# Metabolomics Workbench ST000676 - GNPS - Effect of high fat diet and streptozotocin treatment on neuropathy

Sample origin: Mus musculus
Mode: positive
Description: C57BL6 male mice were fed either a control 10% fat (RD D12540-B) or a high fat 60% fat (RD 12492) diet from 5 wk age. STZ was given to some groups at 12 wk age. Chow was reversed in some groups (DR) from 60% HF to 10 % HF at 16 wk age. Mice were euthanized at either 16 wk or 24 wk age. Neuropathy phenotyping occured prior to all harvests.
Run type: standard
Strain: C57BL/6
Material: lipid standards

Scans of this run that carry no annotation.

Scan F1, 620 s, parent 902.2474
{"mz_values": [596.8576, 597.8629, 598.8646, 612.8834, 613.8909, 614.8954], "intensity_values": [8, 100, 8, 4, 53, 4]}

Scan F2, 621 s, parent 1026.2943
{"mz_values": [207.0293, 223.0708, 266.9939, 281.0444, 281.0569, 341.0132, 355.0700, 371.1010, 371.1161, 429.0753, 429.0941, 445.1037, 503.1223, 966.1420, 1026.3043], "intensity_values": [15, 26, 6, 5, 12, 3, 58, 48, 7, 13, 15, 26, 4, 22, 100]}

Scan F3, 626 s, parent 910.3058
{"mz_values": [604.8275, 604.8564, 605.8425, 606.8439, 607.8497, 608.8579, 609.8652, 610.8713, 611.8798, 612.8768, 612.9067, 613.8895, 907.3766, 910.3002], "intensity_values": [1, 1, 14, 16, 16, 13, 10, 7, 4, 2, 1, 1, 1, 100]}

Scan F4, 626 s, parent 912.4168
{"mz_values": [606.8479, 607.8546, 608.8608, 609.8660, 610.8726, 611.8776, 612.8837, 613.8890], "intensity_values": [8, 76, 100, 89, 64, 48, 28, 13]}

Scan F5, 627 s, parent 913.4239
{"mz_values": [607.8463, 608.8598, 609.8654, 610.8719, 611.8773, 612.8834, 613.8906, 614.8993, 910.4014], "intensity_values": [11, 87, 100, 86, 60, 36, 16, 2, 3]}

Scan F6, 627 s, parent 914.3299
{"mz_values": [608.8589, 609.8665, 610.8726, 611.8773, 612.8847, 613.8902, 614.8928, 911.4086, 914.3265], "intensity_values": [4, 35, 39, 47, 18, 8, 1, 1, 100]}

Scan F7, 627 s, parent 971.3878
{"mz_values": [71.0646, 74.0962, 846.5415, 876.5854, 913.2557, 936.6860, 971.3823], "intensity_values": [8, 3, 8, 1, 7, 2, 100]}

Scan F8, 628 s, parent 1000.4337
{"mz_values": [100.1102, 101.1136, 102.0878, 102.1291, 614.8972, 918.2644, 918.2894, 918.3387, 939.2603, 939.5674, 1000.4239], "intensity_values": [1, 1, 1, 6, 3, 8, 12, 1, 2, 1, 100]}

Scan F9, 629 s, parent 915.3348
{"mz_values": [609.8660, 610.8712, 611.8779, 612.8848, 613.8892, 614.8904, 912.4030, 915.3337], "intensity_values": [3, 29, 31, 18, 6, 1, 1, 100]}

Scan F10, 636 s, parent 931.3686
{"mz_values": [610.8616, 611.8643, 611.8876, 612.8895, 613.9044, 626.8875, 626.9251, 627.9036, 628.2587, 628.9229, 629.9108, 678.9592, 869.1122, 871.0753, 871.4940, 883.4935, 896.6315, 931.3566], "intensity_values": [8, 5, 5, 9, 3, 9, 3, 13, 2, 13, 7, 2, 2, 3, 4, 2, 2, 100]}

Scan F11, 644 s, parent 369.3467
{"mz_values": [88.1137, 89.1147, 147.1162, 161.1423, 163.1571, 164.9528, 189.1554, 203.1698, 215.1862, 248.9805, 249.0486, 266.9814, 301.1433, 308.9682, 334.2829, 351.2598, 351.9124, 369.3516], "intensity_values": [17, 6, 10, 10, 7, 8, 4, 5, 4, 7, 5, 12, 23, 5, 6, 6, 4, 100]}

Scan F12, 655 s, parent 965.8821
{"mz_values": [100.0748, 116.1460, 117.1026, 687.4497, 871.7618, 871.7932, 871.8257, 905.7451, 905.7916, 965.8787], "intensity_values": [2, 33, 9, 14, 100, 49, 6, 29, 16, 20]}

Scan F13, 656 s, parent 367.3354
{"mz_values": [88.1130, 89.1166, 322.3120, 367.3371], "intensity_values": [100, 38, 2, 26]}

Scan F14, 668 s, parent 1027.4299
{"mz_values": [535.8244, 633.9133, 634.9349, 634.9774, 635.9597, 660.8981, 760.0269, 760.0433, 899.8001, 1027.4318], "intensity_values": [3, 5, 59, 5, 10, 2, 5, 2, 33, 100]}

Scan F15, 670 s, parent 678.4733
{"mz_values": [133.0846, 177.1119, 247.1966, 580.5290, 580.5585, 661.4435, 661.4711, 678.4750], "intensity_values": [4, 3, 2, 7, 11, 6, 6, 100]}

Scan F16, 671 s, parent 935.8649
{"mz_values": [59.0655, 648.6058, 900.7652, 918.7882], "intensity_values": [23, 100, 59, 30]}

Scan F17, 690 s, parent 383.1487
{"mz_values": [301.1407], "intensity_values": [100]}

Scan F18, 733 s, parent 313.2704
{"mz_values": [65.0417, 91.0550, 105.0291, 149.0231, 205.0849, 226.9868, 228.0013, 239.0715, 269.0333, 271.9419, 296.1937, 296.2232, 313.2729], "intensity_values": [2, 70, 5, 100, 30, 4, 4, 5, 11, 3, 3, 3, 18]}

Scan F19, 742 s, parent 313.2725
{"mz_values": [65.0407, 91.0549, 105.0285, 121.0294, 149.0225, 205.0849, 226.9901, 228.0025, 239.0695, 253.0560, 269.0354, 296.1924, 313.2749], "intensity_values": [2, 72, 6, 2, 100, 31, 3, 3, 3, 3, 9, 5, 15]}

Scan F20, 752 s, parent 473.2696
{"mz_values": [59.0614, 59.0656, 413.2634, 473.2657], "intensity_values": [6, 5, 51, 100]}
